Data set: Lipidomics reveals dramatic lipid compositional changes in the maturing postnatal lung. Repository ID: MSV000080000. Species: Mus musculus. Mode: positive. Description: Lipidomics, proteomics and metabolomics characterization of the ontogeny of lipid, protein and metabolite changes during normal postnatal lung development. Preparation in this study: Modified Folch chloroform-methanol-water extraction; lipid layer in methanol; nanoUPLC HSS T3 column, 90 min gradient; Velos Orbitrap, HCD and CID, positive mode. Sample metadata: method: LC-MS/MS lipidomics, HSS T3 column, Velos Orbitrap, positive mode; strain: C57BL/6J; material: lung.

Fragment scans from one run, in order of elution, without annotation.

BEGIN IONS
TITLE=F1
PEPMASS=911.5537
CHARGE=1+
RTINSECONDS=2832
169.0994 56
171.1153 64
184.0716 421
185.1305 47
199.1455 67
211.1461 73
213.1608 90
223.1456 54
225.1613 52
227.1754 54
269.2243 225
283.2405 77
293.2239 432
311.2347 550
327.2300 72
341.3026 996
367.2606 999
385.2721 148
395.3130 88
651.5262 611
669.5336 92
911.5529 65
END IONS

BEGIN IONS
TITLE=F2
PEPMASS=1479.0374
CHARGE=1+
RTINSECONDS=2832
697.7115 107
701.7832 109
704.5276 999
705.6006 827
750.8771 173
751.7081 41
774.6010 382
775.6938 732
889.4106 50
910.6677 118
912.7725 134
924.7296 126
928.7355 142
957.6311 75
958.6759 65
961.5278 214
1206.8370 47
1348.5853 199
1367.2838 64
1419.6948 256
1460.7601 85
END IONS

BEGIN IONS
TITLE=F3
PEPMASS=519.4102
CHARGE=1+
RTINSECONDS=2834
123.0467 23
163.0656 96
184.0553 44
262.2467 48
268.3073 21
281.0921 41
297.1774 56
298.1755 22
311.2681 26
355.2913 21
414.3003 22
415.1691 90
430.0987 22
447.4523 22
456.2709 43
463.4320 25
473.4534 41
474.3389 158
501.4510 999
502.5367 128
END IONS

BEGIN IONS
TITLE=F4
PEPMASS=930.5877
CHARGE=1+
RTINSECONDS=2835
298.0354 48
332.1528 55
469.3691 173
470.3314 141
475.4031 49
483.4132 247
484.4353 227
553.7244 63
609.5770 230
616.4172 67
634.5005 86
676.6180 63
692.3542 47
712.8158 53
849.4629 85
861.0309 62
871.1017 55
872.5315 999
898.7273 66
901.1277 65
912.6282 578
913.7827 233
END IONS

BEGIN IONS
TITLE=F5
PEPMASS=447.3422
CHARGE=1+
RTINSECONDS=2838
85.0581 147
99.0497 113
141.0569 558
148.9112 96
289.0500 999
307.1015 207
429.4643 53
431.1314 21
END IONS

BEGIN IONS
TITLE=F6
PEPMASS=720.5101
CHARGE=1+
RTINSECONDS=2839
184.0308 999
184.9879 25
468.3924 32
537.5729 23
549.5020 356
579.5934 45
661.4532 82
702.5085 305
END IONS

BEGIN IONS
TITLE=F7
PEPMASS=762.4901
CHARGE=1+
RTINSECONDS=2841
184.0130 138
577.5062 218
621.4774 999
622.1875 33
END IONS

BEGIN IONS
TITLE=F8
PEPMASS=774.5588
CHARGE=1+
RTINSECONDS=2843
184.0222 999
383.3088 32
392.2999 49
496.3260 51
498.4000 22
589.5283 683
633.5200 152
756.5713 505
END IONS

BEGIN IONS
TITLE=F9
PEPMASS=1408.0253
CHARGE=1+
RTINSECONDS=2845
704.5011 999
705.5076 975
718.4935 128
719.5316 157
887.5454 44
888.5558 76
1350.0482 42
END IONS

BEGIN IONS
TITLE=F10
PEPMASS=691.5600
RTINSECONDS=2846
124.9989 36
184.0719 999
185.0755 273
186.0761 119
END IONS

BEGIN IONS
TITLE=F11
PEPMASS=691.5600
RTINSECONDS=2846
183.9976 999
184.9957 356
186.0178 142
522.5116 32
567.4890 24
673.5844 163
END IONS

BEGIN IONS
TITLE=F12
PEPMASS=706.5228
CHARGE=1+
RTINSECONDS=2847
124.9990 26
184.0719 999
185.0755 220
186.0762 105
END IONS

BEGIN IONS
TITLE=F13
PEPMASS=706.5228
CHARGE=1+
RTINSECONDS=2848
184.0030 999
185.0093 264
185.9993 109
END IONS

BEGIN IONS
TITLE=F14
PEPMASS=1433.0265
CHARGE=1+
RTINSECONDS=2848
704.5142 891
705.5007 163
706.5780 133
718.5019 115
719.5161 25
728.4906 133
729.5114 215
730.4779 999
743.5620 34
744.5103 140
887.5302 52
913.5737 59
1374.9817 69
END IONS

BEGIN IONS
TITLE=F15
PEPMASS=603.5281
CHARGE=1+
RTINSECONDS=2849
134.9857 90
149.0245 70
151.0002 33
153.0336 27
163.1311 34
165.0586 47
239.2018 30
247.1721 178
265.1530 884
266.1559 46
291.2343 36
313.1758 32
314.1878 42
315.2375 35
321.2443 161
342.3493 34
347.2309 109
511.4428 29
529.4722 188
547.5347 52
585.5277 36
603.5213 999
END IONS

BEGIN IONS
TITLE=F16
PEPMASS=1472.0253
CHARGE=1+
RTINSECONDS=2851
679.6123 84
691.4808 104
692.6515 225
704.6447 255
705.4927 155
718.6177 139
726.5981 97
729.5168 89
730.5762 999
731.8373 77
742.6506 531
743.6208 313
744.6029 340
754.6601 167
756.6432 424
767.6008 97
768.5537 415
782.7344 121
795.6924 82
951.8363 81
966.5468 124
1412.9694 176
END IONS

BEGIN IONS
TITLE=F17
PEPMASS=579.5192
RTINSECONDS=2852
135.0771 101
137.0531 97
149.1757 86
151.1131 95
166.0716 84
222.1545 82
239.1129 438
240.2271 400
241.1992 227
247.2074 159
248.2149 223
249.2298 127
265.1429 543
266.1715 999
267.1388 459
321.2041 109
322.1952 403
323.2667 427
504.7509 80
505.4213 320
523.5865 81
561.5259 107
END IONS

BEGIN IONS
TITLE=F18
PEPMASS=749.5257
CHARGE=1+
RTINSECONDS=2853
184.0084 787
184.9375 190
339.3274 59
364.1996 164
365.2576 107
385.2583 62
388.2908 102
389.2245 150
422.3437 122
493.2972 55
496.3464 126
497.3919 148
564.4653 294
567.5220 149
577.4899 424
578.5221 97
608.4177 329
623.6019 168
690.5892 178
691.4182 999
731.5214 418
732.3977 58
END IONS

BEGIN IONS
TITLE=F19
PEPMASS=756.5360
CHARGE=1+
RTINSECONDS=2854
184.0034 999
184.9948 293
186.0196 104
615.4862 23
END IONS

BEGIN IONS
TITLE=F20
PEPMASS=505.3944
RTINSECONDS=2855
221.0475 63
222.0694 23
223.0975 77
281.0219 540
281.9759 335
282.9887 999
284.0728 79
301.1040 86
341.1052 43
341.9641 43
343.0677 98
409.2283 23
415.0975 47
416.1005 36
417.0240 284
417.9250 57
445.4810 25
447.4160 71
460.3627 43
487.4415 137
488.4565 90
505.3966 48
END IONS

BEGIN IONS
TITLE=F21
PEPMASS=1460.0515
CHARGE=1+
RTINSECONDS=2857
704.5470 65
705.5219 85
706.5194 65
720.5794 21
728.5721 50
729.6825 82
730.5498 999
731.5487 87
732.5486 49
744.5948 135
754.6010 73
755.5630 131
756.5801 82
913.5822 48
1401.0271 43
END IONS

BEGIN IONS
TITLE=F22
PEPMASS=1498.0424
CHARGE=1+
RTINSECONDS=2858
692.5532 258
694.4947 491
705.6259 437
730.6555 485
731.5145 695
742.5371 263
744.4115 194
753.7800 276
754.5020 433
755.8546 999
756.7010 497
767.5411 320
768.6182 339
770.4425 440
793.6042 332
794.8065 389
804.5305 190
806.5312 446
807.5813 205
808.6510 359
1358.4177 502
1406.0079 376
END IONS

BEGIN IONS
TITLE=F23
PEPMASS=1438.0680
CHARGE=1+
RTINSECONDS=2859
704.6372 999
705.6086 311
706.5458 653
707.5990 395
708.4558 247
709.6932 60
720.6318 97
730.4908 160
731.5417 361
732.5243 644
733.5651 294
734.5820 647
735.6008 74
745.6278 71
747.6531 64
748.5432 126
749.6099 47
804.6355 75
818.7844 45
917.6827 123
1185.9574 110
1379.1316 254
END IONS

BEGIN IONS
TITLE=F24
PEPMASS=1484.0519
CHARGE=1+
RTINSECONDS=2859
704.5358 121
728.5707 27
729.5356 36
730.5239 827
744.5718 132
754.5305 999
755.5157 91
756.5991 53
768.5897 164
780.5388 164
913.5679 45
937.4797 40
1424.9526 62
END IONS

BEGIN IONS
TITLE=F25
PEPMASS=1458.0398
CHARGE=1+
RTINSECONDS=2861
704.5277 687
718.4952 100
728.5103 441
729.5934 30
730.5050 455
742.4957 56
744.6374 58
754.5355 999
755.5859 21
768.5592 151
887.6841 46
937.6840 45
1399.0104 63
END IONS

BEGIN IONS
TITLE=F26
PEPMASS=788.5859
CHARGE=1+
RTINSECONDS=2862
183.9779 824
184.9829 29
458.2859 22
549.8519 21
577.5243 29
602.8639 55
603.5388 999
604.4047 23
616.4178 26
634.5264 25
647.4796 186
729.5056 31
730.5181 270
732.5090 61
770.5769 98
END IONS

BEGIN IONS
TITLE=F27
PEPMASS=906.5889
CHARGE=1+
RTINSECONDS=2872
281.0219 362
330.9604 536
355.0611 214
447.1953 197
449.3701 266
565.3497 226
577.7062 605
578.6069 999
579.4952 425
606.5060 206
628.5974 284
629.5315 199
646.5732 376
705.7281 255
734.6279 240
774.4453 222
811.7927 315
818.7051 263
832.8378 293
861.0466 325
888.5702 936
889.4752 741
END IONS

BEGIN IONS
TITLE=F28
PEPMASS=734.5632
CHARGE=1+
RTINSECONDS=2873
184.0162 999
184.9315 79
186.0137 66
480.3669 59
496.4067 24
549.4973 112
716.5718 127
END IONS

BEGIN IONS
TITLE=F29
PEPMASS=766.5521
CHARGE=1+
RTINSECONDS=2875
170.7956 35
183.9921 999
185.0067 206
186.0664 190
196.2416 47
243.2505 89
364.3578 41
403.4168 44
455.3400 70
479.4536 43
493.4601 29
526.6855 49
577.5658 211
594.5243 309
597.5795 27
605.7155 69
625.7095 118
662.6074 63
694.7920 21
707.4592 91
730.5432 135
748.5533 389
END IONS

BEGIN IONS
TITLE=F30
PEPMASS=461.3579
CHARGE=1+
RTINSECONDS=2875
85.0692 226
99.0756 271
113.0511 59
141.0439 573
148.9285 60
155.0461 491
167.0363 27
289.0575 999
303.0421 692
307.1230 262
321.1132 264
429.4527 21
443.3438 25
END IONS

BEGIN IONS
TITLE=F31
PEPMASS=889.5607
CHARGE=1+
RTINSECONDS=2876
341.3312 32
342.2978 45
343.3838 57
344.3693 40
627.6298 195
628.5828 320
629.5772 999
703.7068 36
704.5773 315
871.6816 55
END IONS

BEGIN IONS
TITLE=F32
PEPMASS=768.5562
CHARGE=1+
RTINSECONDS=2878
183.9911 999
185.0658 61
186.0824 22
310.3345 21
382.3521 21
384.3075 64
551.4518 559
583.5270 35
625.5951 67
626.9919 27
627.6301 137
644.4790 47
709.3564 169
710.1903 32
750.5048 97
751.4897 76
END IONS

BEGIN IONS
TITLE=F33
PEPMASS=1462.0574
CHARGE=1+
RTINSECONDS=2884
730.5288 627
731.5248 999
732.5043 609
744.5525 86
745.5706 162
746.6118 80
913.7408 26
914.5850 47
915.5980 40
1402.9716 58
END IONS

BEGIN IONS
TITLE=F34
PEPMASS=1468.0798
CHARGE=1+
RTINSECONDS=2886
502.9957 38
730.6157 635
731.5504 65
732.6698 111
737.0267 57
738.4781 999
744.6871 88
751.6541 62
752.6364 51
763.5753 47
764.7102 114
768.7882 29
815.7515 52
818.7789 40
887.7634 32
913.7776 58
983.7820 28
1226.2183 28
1408.8309 67
END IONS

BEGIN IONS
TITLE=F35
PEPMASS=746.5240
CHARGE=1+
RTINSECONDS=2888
183.9873 999
364.1575 22
563.4698 26
575.5021 214
605.5005 36
686.5258 31
687.4937 54
728.5267 554
END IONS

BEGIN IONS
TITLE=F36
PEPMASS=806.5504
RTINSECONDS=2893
184.0265 999
184.9908 217
185.9573 78
422.2079 177
665.5316 24
788.5085 84
789.5870 20
END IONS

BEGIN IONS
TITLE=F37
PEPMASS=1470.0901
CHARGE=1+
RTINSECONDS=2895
704.3351 145
706.6379 81
716.5406 252
730.5220 320
731.5015 719
732.4938 220
738.5774 355
739.5630 999
740.5542 454
742.6657 86
745.6447 98
753.5718 75
754.4512 130
766.6100 81
778.6608 107
780.5637 63
869.4934 78
915.4797 99
922.5676 110
923.4921 102
963.5050 83
1411.1538 89
END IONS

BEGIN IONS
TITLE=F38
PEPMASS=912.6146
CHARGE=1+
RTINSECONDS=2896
341.2289 26
369.2174 49
608.3848 44
622.3491 32
628.4613 32
649.5233 31
650.6158 141
651.5254 140
652.5133 350
653.5309 84
670.5798 25
718.6354 37
727.5242 999
728.3817 38
730.6411 41
750.5039 28
782.5935 33
852.6163 45
853.5465 26
854.5420 457
894.4658 260
895.3721 95
END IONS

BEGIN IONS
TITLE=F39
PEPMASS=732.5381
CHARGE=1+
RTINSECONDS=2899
184.0249 999
185.0292 302
186.0580 140
END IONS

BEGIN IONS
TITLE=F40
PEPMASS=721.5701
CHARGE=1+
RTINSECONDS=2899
124.9990 26
184.0718 999
185.0753 251
186.0761 105
END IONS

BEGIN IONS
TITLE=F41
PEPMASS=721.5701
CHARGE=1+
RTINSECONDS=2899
184.0346 999
184.9987 331
186.0005 149
703.5884 266
END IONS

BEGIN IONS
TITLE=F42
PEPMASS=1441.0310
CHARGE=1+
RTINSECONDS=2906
665.3550 203
693.5917 253
704.0482 268
706.4165 54
710.2751 225
720.5704 999
721.5873 339
722.4409 112
735.7505 477
736.6405 49
737.6302 122
762.5747 227
873.7662 188
904.2917 428
905.7629 102
917.7909 180
1381.6895 124
END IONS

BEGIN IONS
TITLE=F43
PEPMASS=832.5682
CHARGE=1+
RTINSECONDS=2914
183.9761 999
184.9653 220
185.9442 100
570.3600 21
647.4769 22
814.6168 27
END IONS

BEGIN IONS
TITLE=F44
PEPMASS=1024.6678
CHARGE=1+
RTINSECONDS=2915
264.0912 21
452.2427 26
520.6198 420
538.4384 121
652.5840 24
682.7615 20
700.4690 52
739.8882 23
764.7887 25
830.5592 37
844.5389 66
862.7097 97
878.6118 24
966.0078 49
1006.6183 999
1007.5859 43
1015.2889 26
END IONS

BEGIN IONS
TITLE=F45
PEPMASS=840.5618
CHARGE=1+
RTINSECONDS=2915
184.0220 76
449.4088 37
544.4918 56
570.4410 33
627.5009 20
651.5288 20
652.5641 38
653.5402 327
654.6125 244
655.5735 999
671.5056 35
699.5889 70
742.5917 20
781.5093 21
808.7394 28
822.5771 90
END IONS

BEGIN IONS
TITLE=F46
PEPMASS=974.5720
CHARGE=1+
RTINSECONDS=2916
327.3484 82
341.2983 93
351.8574 109
392.2971 101
414.3943 128
447.4207 81
523.1982 84
627.6448 999
649.5435 137
676.2839 72
712.7007 143
714.6962 85
730.7965 74
748.4229 187
780.6481 469
846.6349 88
908.7059 142
914.6216 95
915.6428 323
940.7567 148
956.6908 801
957.8290 132
END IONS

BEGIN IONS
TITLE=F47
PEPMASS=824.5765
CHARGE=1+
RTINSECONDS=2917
184.0018 999
496.3673 74
497.3585 32
498.3044 24
526.3363 30
577.6041 45
629.5721 21
639.5430 287
651.6921 21
652.5793 139
806.5450 797
END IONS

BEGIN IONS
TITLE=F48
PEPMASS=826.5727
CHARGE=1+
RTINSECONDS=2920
184.0169 999
185.0241 24
498.4783 41
524.3650 24
540.3620 33
601.4794 36
627.6157 33
641.6019 150
643.4990 37
739.5884 31
767.5116 88
808.5566 314
END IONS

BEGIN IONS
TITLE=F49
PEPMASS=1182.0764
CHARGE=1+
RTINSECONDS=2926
466.2783 42
478.3127 32
574.3098 88
581.0996 44
600.9255 675
677.9247 169
701.0279 431
701.7930 32
799.5234 50
816.8971 84
824.6981 67
836.7225 97
885.9541 67
896.6658 51
1027.8782 105
1046.0405 90
1054.5483 127
1103.1406 52
1112.8798 41
1113.9298 51
1163.9578 201
1164.9612 999
END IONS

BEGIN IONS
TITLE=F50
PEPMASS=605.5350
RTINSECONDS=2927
135.0434 160
163.0800 161
184.0340 164
247.1764 199
263.2507 459
264.2308 350
265.1760 999
266.1957 886
267.2772 552
268.2859 246
292.1468 223
319.3500 311
320.1938 729
321.2173 544
323.2954 263
347.2231 162
348.3002 355
349.3458 263
530.4793 197
531.4681 566
549.3441 838
587.5540 455
END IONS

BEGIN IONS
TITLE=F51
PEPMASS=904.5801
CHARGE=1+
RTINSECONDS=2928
321.0613 103
364.3538 239
399.2496 211
479.4393 218
543.3076 131
558.4242 206
566.4751 114
576.4744 129
596.8402 187
627.3149 284
635.6453 363
638.6147 174
644.5870 999
664.6235 197
693.7592 230
732.3271 229
760.8231 310
817.6318 241
836.9653 194
844.4601 994
886.7451 159
887.5217 101
END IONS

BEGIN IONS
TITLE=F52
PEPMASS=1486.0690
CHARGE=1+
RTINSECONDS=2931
730.5241 933
731.3383 29
744.5593 112
756.5175 999
757.2792 41
770.5439 128
781.6271 23
913.5876 49
939.6794 61
1426.9989 67
END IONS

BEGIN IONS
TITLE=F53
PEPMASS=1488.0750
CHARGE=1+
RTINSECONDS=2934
730.5227 571
731.5371 774
732.5369 509
744.5851 73
745.6450 118
746.5310 66
756.5093 556
757.5247 999
758.5253 649
770.6107 63
771.5740 123
772.5956 66
913.6885 41
914.5444 36
915.6309 42
940.6096 42
941.6644 32
1428.9254 116
END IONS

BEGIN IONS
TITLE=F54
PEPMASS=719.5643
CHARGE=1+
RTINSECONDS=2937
183.9920 999
184.9932 158
359.2453 26
362.1907 71
702.5377 227
END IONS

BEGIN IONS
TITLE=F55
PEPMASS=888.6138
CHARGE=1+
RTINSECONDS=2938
184.0569 39
341.3365 29
342.2042 57
344.3085 38
590.9335 29
627.5721 70
628.5486 232
629.5112 630
630.3457 28
703.5375 185
704.5721 999
705.5533 33
802.5956 33
803.7275 44
813.5831 39
829.5131 51
830.5138 108
831.5696 686
832.2344 37
853.3881 45
871.6223 319
872.6460 91
END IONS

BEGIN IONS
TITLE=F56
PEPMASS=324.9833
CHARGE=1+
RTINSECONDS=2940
113.1216 37
137.0899 41
171.0900 35
192.1420 39
197.0037 45
197.8593 38
207.0131 38
211.0956 67
214.9992 28
218.2483 29
227.2155 27
242.2046 45
251.2376 42
264.2320 75
267.1670 178
279.2406 65
282.9802 58
289.1862 76
306.0346 54
307.2762 290
307.9230 44
324.9877 999
END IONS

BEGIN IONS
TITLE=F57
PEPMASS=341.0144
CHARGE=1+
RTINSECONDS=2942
95.1213 117
97.1157 157
121.1029 24
123.1052 62
137.0984 49
151.1567 25
165.1794 25
247.2357 39
249.2378 43
265.2906 38
267.2641 222
281.2713 27
285.2752 348
322.2922 32
323.3170 53
324.9577 999
325.9367 489
326.9886 57
END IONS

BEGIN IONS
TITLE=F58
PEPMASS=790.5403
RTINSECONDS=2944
183.9538 118
603.5594 123
604.6375 189
605.5455 999
606.4707 23
649.5260 138
772.5421 25
END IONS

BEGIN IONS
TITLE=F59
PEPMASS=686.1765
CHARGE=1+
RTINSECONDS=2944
99.9543 48
184.0717 421
193.9372 41
213.8844 41
223.0621 326
225.0414 199
281.0494 171
285.0073 325
299.0590 434
319.6638 48
326.3043 47
355.0672 999
359.0266 99
369.1455 45
370.9968 50
455.3871 55
554.7198 43
END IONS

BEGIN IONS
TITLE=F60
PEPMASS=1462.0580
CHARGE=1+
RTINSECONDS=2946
704.5172 20
705.5063 34
706.6487 45
730.5588 646
731.5505 999
732.5334 641
744.5925 80
745.5795 161
746.6298 97
756.6068 71
757.6318 39
758.5887 32
914.5570 60
915.6036 59
1403.0443 48
END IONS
